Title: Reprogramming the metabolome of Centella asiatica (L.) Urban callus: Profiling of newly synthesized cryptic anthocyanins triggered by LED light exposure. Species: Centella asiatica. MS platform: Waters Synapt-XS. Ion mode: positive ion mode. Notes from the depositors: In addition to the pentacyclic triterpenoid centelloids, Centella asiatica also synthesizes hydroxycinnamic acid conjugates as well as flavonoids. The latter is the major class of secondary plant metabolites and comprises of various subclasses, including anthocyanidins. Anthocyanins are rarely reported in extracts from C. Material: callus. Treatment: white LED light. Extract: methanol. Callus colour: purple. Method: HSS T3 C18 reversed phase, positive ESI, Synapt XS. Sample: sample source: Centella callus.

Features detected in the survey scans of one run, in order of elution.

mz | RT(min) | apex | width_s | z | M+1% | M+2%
279.117 | 0.10 | 2.1e3 | 24 | - | - | -
156.027 | 0.68 | 1.3e3 | 5 | - | - | -
245.021 | 0.69 | 9.5e2 | 4 | - | - | -
110.018 | 0.69 | 1.0e4 | 5 | 1 | 11 | 13
153.047 | 0.69 | 5.0e3 | 5 | 1 | 7 | -
225.008 | 0.69 | 1.5e3 | 4 | - | - | -
200.990 | 0.69 | 1.1e3 | 4 | - | - | -
304.993 | 0.69 | 8.2e2 | 5 | - | - | -
151.049 | 0.70 | 3.7e4 | 5 | - | - | -
242.021 | 0.70 | 2.4e4 | 2 | 1 | 24 | 29
265.038 | 0.70 | 9.7e3 | 4 | 1 | 31 | 30
152.050 | 0.70 | 6.6e3 | 5 | - | - | -
224.007 | 0.70 | 5.2e3 | 4 | - | - | -
219.003 | 0.70 | 5.1e3 | 4 | - | - | -
220.004 | 0.70 | 1.4e3 | 4 | - | - | -
221.002 | 0.70 | 1.7e3 | 4 | 1 | 15 | 9
226.005 | 0.71 | 1.6e3 | 4 | 1 | 18 | 13
239.987 | 0.71 | 3.6e3 | 3 | - | - | -
234.982 | 0.71 | 3.2e3 | 3 | 1 | 19 | 16
216.969 | 0.71 | 2.0e3 | 3 | 1 | 13 | 17
281.017 | 0.71 | 1.3e3 | 4 | 1 | 24 | -
258.001 | 0.71 | 7.4e3 | 3 | 1 | 16 | 16
273.979 | 0.71 | 1.4e3 | 3 | 1 | 16 | -
348.973 | 0.71 | 9.9e2 | 3 | - | - | -
232.948 | 0.71 | 7.2e2 | 3 | - | - | -
167.028 | 0.72 | 5.1e3 | 5 | 1 | 5 | -
125.997 | 0.72 | 2.3e3 | 3 | - | - | -
348.969 | 0.72 | 7.4e2 | 2 | - | - | -
185.040 | 0.72 | 1.5e3 | 5 | - | - | -
272.975 | 0.72 | 1.0e3 | 2 | - | - | -
255.966 | 0.72 | 9.9e2 | 3 | - | - | -
250.960 | 0.72 | 8.7e2 | 3 | - | - | -
182.005 | 0.73 | 1.2e3 | 2 | - | - | -
147.126 | 0.74 | 3.9e3 | 1 | 1 | 6 | -
142.110 | 0.74 | 8.4e2 | 2 | - | - | -
320.895 | 0.75 | 1.5e3 | 1 | - | - | -
223.044 | 0.76 | 1.3e3 | 3 | - | - | -
190.929 | 0.76 | 1.2e3 | 4 | - | - | -
258.922 | 0.76 | 1.1e3 | 3 | - | - | -
342.891 | 0.76 | 7.4e2 | 3 | - | - | -
276.896 | 0.76 | 1.4e3 | 4 | - | - | -
426.860 | 0.76 | 9.0e2 | 3 | - | - | -
196.887 | 0.77 | 7.5e2 | 1 | - | - | -
212.861 | 0.78 | 5.2e3 | 1 | - | - | -
380.799 | 0.78 | 1.6e3 | 1 | - | - | -
296.830 | 0.78 | 1.4e3 | 1 | - | - | -
214.860 | 0.78 | 1.2e3 | 1 | - | - | -
364.824 | 0.78 | 1.1e3 | 2 | - | - | -
448.794 | 0.78 | 1.1e3 | 3 | - | - | -
464.767 | 0.78 | 9.2e2 | 2 | - | - | -
532.759 | 0.78 | 8.0e2 | 1 | - | - | -
290.873 | 0.79 | 1.8e4 | 3 | 1 | 3 | 29
274.897 | 0.79 | 7.4e3 | 3 | - | - | -
458.811 | 0.79 | 3.2e3 | 3 | 1 | 6 | 42
542.779 | 0.79 | 3.0e3 | 3 | 1 | 10 | 46
526.804 | 0.79 | 2.8e3 | 3 | - | - | -
442.835 | 0.79 | 2.4e3 | 3 | 1 | 10 | 41
358.866 | 0.79 | 2.3e3 | 3 | - | - | -
374.842 | 0.79 | 2.1e3 | 3 | - | - | -
528.803 | 0.79 | 1.3e3 | 3 | - | - | -
510.828 | 0.79 | 1.1e3 | 3 | - | - | -
122.935 | 0.79 | 1.1e3 | 3 | - | - | -
610.772 | 0.79 | 9.6e2 | 3 | - | - | -
206.904 | 0.79 | 6.9e3 | 3 | - | - | -
208.902 | 0.79 | 1.2e3 | 3 | - | - | -
448.803 | 0.80 | 7.5e2 | 1 | - | - | -
214.868 | 0.80 | 1.8e3 | 2 | - | - | -
296.839 | 0.80 | 1.5e3 | 1 | - | - | -
380.808 | 0.80 | 1.3e3 | 1 | - | - | -
364.832 | 0.80 | 1.1e3 | 1 | - | - | -
212.871 | 0.81 | 8.5e3 | 1 | - | - | -
196.895 | 0.81 | 1.2e3 | 2 | - | - | -
251.053 | 0.81 | 1.1e4 | 1 | 1 | 6 | -
232.008 | 0.81 | 1.7e3 | 1 | - | - | -
235.078 | 0.81 | 1.6e3 | 1 | - | - | -
335.019 | 0.81 | 1.2e3 | 1 | - | - | -
213.094 | 0.81 | 1.7e4 | 1 | 1 | 6 | 6
338.215 | 0.81 | 1.9e3 | 1 | - | - | -
194.050 | 0.81 | 1.3e3 | 2 | - | - | -
197.119 | 0.81 | 9.7e2 | 1 | - | - | -
189.177 | 0.82 | 1.2e4 | 1 | 1 | 10 | -
145.158 | 0.82 | 1.6e3 | 1 | - | - | -
174.911 | 0.82 | 1.5e3 | 3 | - | - | -
349.263 | 0.82 | 9.3e2 | 1 | - | - | -
175.135 | 0.82 | 6.9e4 | 1 | 1 | 8 | 1
164.088 | 0.82 | 3.8e3 | 5 | 1 | 8 | -
158.106 | 0.82 | 9.9e2 | 1 | - | - | -
349.038 | 0.82 | 7.9e2 | 1 | - | - | -
156.090 | 0.82 | 4.7e3 | 1 | 1 | 7 | -
311.079 | 0.82 | 8.7e2 | 1 | - | - | -
219.047 | 0.83 | 6.3e3 | 1 | - | - | -
310.855 | 0.83 | 1.0e3 | 2 | - | - | -
203.070 | 0.83 | 1.9e3 | 1 | - | - | -
198.115 | 0.83 | 8.6e2 | 2 | - | - | -
147.089 | 0.84 | 2.5e4 | 1 | 1 | 6 | -
184.090 | 0.84 | 1.4e4 | 1 | 1 | 2 | -
185.049 | 0.84 | 1.1e4 | 1 | 1 | 6 | 6
246.203 | 0.84 | 3.1e3 | 1 | - | - | -
223.008 | 0.84 | 2.0e3 | 1 | - | - | -
222.049 | 0.84 | 1.3e3 | 1 | - | - | -
130.060 | 0.84 | 1.2e3 | 1 | - | - | -
169.074 | 0.84 | 7.4e2 | 2 | - | - | -
188.191 | 0.85 | 4.0e3 | 1 | - | - | -
270.226 | 0.86 | 5.6e3 | 1 | 1 | 12 | -
148.074 | 0.88 | 2.3e3 | 2 | 1 | 9 | -
189.152 | 0.88 | 5.1e3 | 2 | 1 | 8 | -
258.133 | 0.89 | 8.3e3 | 2 | - | - | -
214.078 | 0.89 | 2.8e3 | 1 | 1 | 9 | 6
296.091 | 0.89 | 2.7e3 | 1 | 1 | 7 | -
176.119 | 0.89 | 2.8e3 | 2 | 1 | 7 | -
159.090 | 0.89 | 1.8e3 | 2 | - | - | -
261.060 | 0.89 | 1.4e3 | 2 | - | - | -
198.115 | 0.90 | 5.4e3 | 3 | 1 | 8 | -
399.179 | 0.90 | 1.0e3 | 2 | - | - | -
279.072 | 0.90 | 8.0e2 | 3 | - | - | -
216.153 | 0.90 | 7.5e2 | 2 | - | - | -
235.042 | 0.90 | 1.1e3 | 2 | - | - | -
166.067 | 0.90 | 1.9e3 | 2 | - | - | -
204.027 | 0.91 | 8.9e2 | 2 | - | - | -
464.185 | 0.91 | 8.0e2 | 1 | - | - | -
175.134 | 0.91 | 4.7e3 | 5 | - | - | -
522.250 | 0.91 | 1.6e3 | 2 | 1 | 19 | -
204.074 | 0.91 | 1.3e3 | 3 | - | - | -
325.141 | 0.92 | 3.0e4 | 2 | 1 | 11 | 2
342.170 | 0.92 | 9.0e3 | 2 | 1 | 13 | -
271.105 | 0.92 | 4.2e3 | 2 | 1 | 14 | 5
525.168 | 0.92 | 2.3e3 | 1 | - | - | -
307.128 | 0.92 | 1.4e3 | 3 | 1 | 16 | -
259.104 | 0.92 | 1.2e3 | 2 | - | - | -
504.236 | 0.92 | 1.2e3 | 2 | 1 | 31 | -
229.090 | 0.92 | 1.1e3 | 2 | 1 | 17 | -
705.254 | 0.92 | 8.7e2 | 1 | 1 | 24 | 27
687.229 | 0.92 | 8.6e2 | 1 | - | - | -
289.117 | 0.92 | 7.0e3 | 2 | 1 | 14 | 3
360.182 | 0.92 | 6.6e3 | 2 | 1 | 13 | 3
363.100 | 0.92 | 2.5e3 | 1 | - | - | -
253.093 | 0.92 | 2.1e3 | 2 | 1 | 11 | -
247.102 | 0.92 | 1.8e3 | 2 | 1 | 14 | -
223.080 | 0.92 | 1.5e3 | 2 | 1 | 17 | -
145.062 | 0.92 | 1.4e3 | 3 | - | - | -
307.130 | 0.92 | 1.3e3 | 2 | 1 | 17 | -
163.074 | 0.92 | 1.2e3 | 3 | - | - | -
219.047 | 0.92 | 1.7e5 | 3 | 1 | 6 | 5
203.072 | 0.92 | 2.5e4 | 3 | - | - | -
381.113 | 0.92 | 2.4e4 | 2 | 1 | 12 | 8
543.180 | 0.92 | 4.3e3 | 2 | 1 | 18 | 11
365.137 | 0.92 | 2.1e3 | 2 | - | - | -
249.059 | 0.92 | 8.4e2 | 3 | - | - | -
705.245 | 0.92 | 8.0e2 | 1 | 1 | 26 | 29
241.092 | 0.92 | 7.8e2 | 2 | - | - | -
270.128 | 0.93 | 2.6e3 | 1 | - | - | -
180.102 | 0.93 | 5.4e3 | 3 | 1 | 8 | -
282.111 | 0.93 | 7.3e2 | 4 | 2 | 43 | -
379.097 | 0.93 | 7.3e2 | 2 | - | - | -
143.094 | 0.95 | 8.2e2 | 2 | - | - | -
260.076 | 0.95 | 2.1e4 | 1 | 1 | 7 | 7
244.101 | 0.95 | 1.3e3 | 2 | - | - | -
418.231 | 0.95 | 8.2e2 | 3 | 1 | 21 | -
373.216 | 0.95 | 7.9e2 | 3 | - | - | -
191.121 | 0.96 | 7.4e4 | 1 | 1 | 6 | 1
229.080 | 0.96 | 7.4e3 | 1 | 1 | 7 | 8
174.091 | 0.96 | 1.6e3 | 1 | - | - | -
203.169 | 0.97 | 1.6e4 | 1 | 1 | 9 | -
346.039 | 0.97 | 3.1e3 | 1 | - | - | -
229.149 | 0.97 | 2.1e3 | 1 | - | - | -
340.155 | 0.97 | 1.3e3 | 1 | - | - | -
235.115 | 0.97 | 8.4e2 | 2 | - | - | -
543.181 | 0.98 | 7.2e3 | 1 | 1 | 19 | 10
455.155 | 0.98 | 2.0e3 | 1 | - | - | -
148.074 | 0.98 | 2.0e3 | 1 | - | - | -
276.144 | 0.98 | 1.8e3 | 1 | 1 | 19 | -
176.119 | 0.98 | 1.5e3 | 1 | - | - | -
652.287 | 0.98 | 1.2e3 | 1 | - | - | -
527.206 | 0.98 | 8.4e2 | 1 | - | - | -
490.221 | 0.98 | 9.8e3 | 1 | 1 | 12 | 4
522.249 | 0.98 | 2.4e3 | 1 | 1 | 18 | -
491.222 | 0.98 | 1.7e3 | 1 | 1 | 22 | -
204.106 | 0.98 | 1.4e4 | 2 | 1 | 10 | 2
286.118 | 0.98 | 5.6e3 | 1 | 1 | 13 | -
222.118 | 0.98 | 4.9e3 | 1 | 1 | 9 | -
238.114 | 0.98 | 4.4e3 | 2 | - | - | -
186.093 | 0.98 | 2.8e3 | 2 | - | - | -
446.227 | 0.98 | 1.8e3 | 2 | 1 | 20 | -
458.228 | 0.99 | 1.3e4 | 1 | 1 | 16 | -
325.141 | 0.99 | 6.6e3 | 2 | 1 | 15 | 3
342.169 | 0.99 | 3.3e3 | 2 | 1 | 18 | 5
363.100 | 0.99 | 2.8e3 | 2 | 1 | 16 | -
293.124 | 0.99 | 1.6e3 | 2 | - | - | -
504.238 | 0.99 | 1.3e3 | 2 | 1 | 14 | -
289.116 | 0.99 | 1.3e3 | 2 | - | - | -
476.238 | 0.99 | 1.3e3 | 2 | - | - | -
337.190 | 0.99 | 9.1e2 | 1 | - | - | -
217.101 | 0.99 | 1.1e3 | 5 | 1 | 13 | -
442.232 | 1.00 | 4.2e3 | 1 | - | - | -
258.168 | 1.00 | 8.0e2 | 2 | 1 | 20 | -
460.244 | 1.00 | 1.1e5 | 2 | 1 | 17 | 2
622.311 | 1.00 | 3.8e3 | 1 | 1 | 22 | 6
525.170 | 1.00 | 1.5e3 | 2 | - | - | -
189.140 | 1.00 | 8.8e2 | 1 | - | - | -
203.122 | 1.00 | 7.9e2 | 2 | - | - | -
